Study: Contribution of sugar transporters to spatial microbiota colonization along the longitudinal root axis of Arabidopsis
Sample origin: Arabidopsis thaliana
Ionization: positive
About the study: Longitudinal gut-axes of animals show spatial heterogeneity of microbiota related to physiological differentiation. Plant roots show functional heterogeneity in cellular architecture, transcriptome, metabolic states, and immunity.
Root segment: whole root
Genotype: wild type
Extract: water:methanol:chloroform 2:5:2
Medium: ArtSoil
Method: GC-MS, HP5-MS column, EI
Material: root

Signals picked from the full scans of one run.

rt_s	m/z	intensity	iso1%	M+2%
765	74.044	1.8e4	-	-
765	90.071	1.3e4	-	-
765	140.052	6.7e3	-	-
765	61.009	6.5e3	10	16
765	258.095	6.0e3	-	-
765	115.044	4.4e3	-	-
765	128.083	3.6e3	-	-
765	231.101	3.3e3	-	-
765	133.028	3.3e3	-	-
765	186.059	3.0e3	-	-
765	185.071	2.8e3	-	-
765	220.090	4.6e3	-	-
766	166.066	5.5e3	-	-
766	224.087	5.0e3	-	-
766	181.088	3.0e3	21	-
767	261.160	3.2e3	22	-
767	292.215	1.0e4	28	8
767	221.129	6.2e3	21	-
767	165.069	2.7e3	-	-
767	288.114	9.8e3	20	8
767	231.085	3.2e3	-	-
767	259.112	2.8e3	-	-
767	306.143	9.4e3	-	-
767	217.102	8.1e3	-	-
767	155.089	6.6e3	-	-
767	130.061	6.0e3	-	-
767	73.122	4.4e3	-	-
767	133.012	3.5e3	-	-
767	101.039	3.4e3	-	-
767	133.043	2.9e3	-	-
767	218.103	2.8e3	-	-
768	130.031	7.5e3	-	-
768	307.146	3.6e3	-	-
768	100.019	3.3e3	-	-
768	155.042	2.0e4	-	-
768	275.154	8.2e3	-	-
768	110.019	7.5e3	11	-
768	171.091	2.9e3	-	-
770	83.080	6.3e3	-	-
770	137.129	5.6e3	-	-
770	81.068	4.2e3	-	-
770	95.083	3.5e3	-	-
770	67.052	3.3e3	-	-
770	179.176	3.2e3	-	-
770	180.182	3.2e3	18	-
770	82.074	2.9e3	-	-
770	111.114	2.9e3	-	-
770	123.114	7.3e3	-	-
770	231.118	6.9e3	-	-
770	69.068	5.8e3	-	-
770	109.098	4.1e3	-	-
770	160.076	8.4e3	-	-
770	277.141	8.2e3	31	17
770	189.073	7.8e3	23	-
770	321.130	4.6e3	-	-
770	299.081	3.3e3	21	10
770	217.088	3.1e3	-	-
771	241.042	2.8e3	-	-
771	232.114	4.3e3	-	-
771	309.127	2.7e3	-	-
772	345.128	3.0e3	34	-
772	174.109	3.6e3	-	-
773	307.151	3.6e3	26	-
773	319.151	3.4e3	-	-
774	272.143	3.2e3	-	-
774	61.010	4.7e3	-	-
774	143.054	1.9e4	-	-
774	133.045	1.8e4	-	-
774	171.079	1.8e4	15	-
774	131.034	1.5e4	17	-
774	155.050	1.3e4	-	-
774	101.032	8.6e3	-	-
774	69.030	8.3e3	-	-
774	116.027	6.4e3	-	-
774	113.039	5.9e3	-	-
774	89.039	5.3e3	14	-
774	127.053	4.5e3	-	-
774	116.058	4.5e3	-	-
774	157.065	4.3e3	-	-
774	273.093	4.2e3	-	-
774	150.049	3.6e3	-	-
774	111.025	3.2e3	-	-
774	203.087	3.2e3	-	-
774	170.072	3.2e3	-	-
774	151.035	3.0e3	-	-
774	99.026	2.9e3	-	-
774	242.111	2.9e3	-	-
774	145.064	2.9e3	-	-
775	129.034	2.3e4	-	-
775	133.012	2.0e4	-	-
775	243.117	1.9e4	27	-
775	81.032	1.4e4	-	-
775	103.054	1.4e4	12	-
775	103.018	1.1e4	9	17
775	317.135	9.8e3	30	-
775	161.060	9.7e3	14	-
775	142.077	9.2e3	-	-
775	245.102	6.4e3	-	-
775	260.121	5.9e3	-	-
775	332.158	5.5e3	-	-
775	127.048	5.1e3	-	-
775	169.065	5.1e3	-	-
775	183.044	4.3e3	-	-
775	305.135	4.2e3	-	-
775	72.039	3.6e3	-	-
775	163.090	3.4e3	-	-
775	207.094	3.4e3	-	-
775	215.089	3.3e3	-	-
775	177.052	2.9e3	-	-
775	231.109	2.9e3	-	-
775	113.080	5.9e3	-	-
775	98.058	3.7e3	-	-
775	100.073	2.3e4	-	-
775	114.088	4.9e3	-	-
775	86.056	3.0e3	-	-
777	208.030	2.7e3	-	-
777	221.079	2.1e4	23	13
777	295.097	7.6e3	31	17
777	281.044	7.4e3	26	18
777	369.114	4.3e3	-	-
777	207.028	9.9e3	-	-
777	341.011	4.4e3	36	26
778	217.102	1.5e4	22	11
778	191.088	8.3e3	-	-
778	117.035	3.0e3	-	-
778	142.076	2.7e3	-	-
779	156.081	4.4e3	-	-
780	197.128	2.0e4	18	-
780	155.082	9.6e3	-	-
780	141.066	3.2e3	-	-
780	169.097	2.8e3	-	-
780	212.151	9.1e3	22	-
780	153.066	4.3e3	-	-
780	152.058	2.7e3	-	-
781	78.021	6.0e3	-	-
783	131.081	2.7e3	-	-
784	131.033	5.0e3	-	-
784	117.070	7.6e3	-	-
786	299.064	3.5e3	21	-
786	243.059	2.9e3	-	-
788	93.039	4.6e3	-	-
788	170.061	3.2e3	-	-
788	161.078	3.2e3	-	-
788	131.033	1.9e4	-	-
788	153.042	1.9e4	-	-
788	63.021	1.7e4	-	-
788	185.067	1.6e4	-	-
788	78.033	1.4e4	-	-
788	160.073	1.2e4	-	-
788	131.062	1.1e4	-	-
788	142.052	1.0e4	-	-
788	62.014	9.6e3	-	-
788	159.064	8.4e3	-	-
788	114.036	8.4e3	-	-
788	88.025	7.8e3	-	-
788	145.051	7.3e3	-	-
788	115.042	7.0e3	-	-
788	126.030	6.8e3	-	-
788	99.018	6.6e3	-	-
788	140.046	6.2e3	-	-
788	119.056	4.3e3	-	-
788	65.035	3.8e3	-	-
788	72.037	3.5e3	-	-
788	105.047	3.1e3	-	-
788	191.086	2.3e4	19	8
788	277.141	2.3e4	29	15
788	74.014	2.1e4	-	-
788	243.118	2.1e4	27	15
788	100.027	2.0e4	-	-
788	133.045	2.0e4	-	-
788	206.103	1.8e4	-	-
788	133.011	1.3e4	-	-
788	203.088	1.3e4	-	-
788	317.135	1.2e4	35	-
788	143.056	1.1e4	-	-
788	144.043	9.7e3	-	-
788	229.102	9.3e3	-	-
788	422.207	8.0e3	42	22
788	104.053	7.8e3	-	-
788	207.100	7.8e3	-	-
788	221.082	7.7e3	-	-
788	113.037	7.0e3	-	-
788	306.142	6.9e3	-	-
788	158.063	6.4e3	-	-
788	87.020	5.9e3	-	-
788	61.008	5.6e3	-	-
788	291.121	5.4e3	-	-
788	64.021	5.1e3	-	-
788	150.050	4.4e3	-	-
788	170.065	4.0e3	-	-
788	395.183	3.6e3	-	-
788	305.135	3.4e3	-	-
788	175.056	3.3e3	-	-
788	230.104	2.9e3	-	-
788	98.014	2.9e3	-	-
788	90.041	8.0e3	-	-
788	81.032	3.0e3	-	-
788	83.051	2.8e3	-	-
788	132.039	2.7e3	-	-
789	174.109	1.4e4	21	-
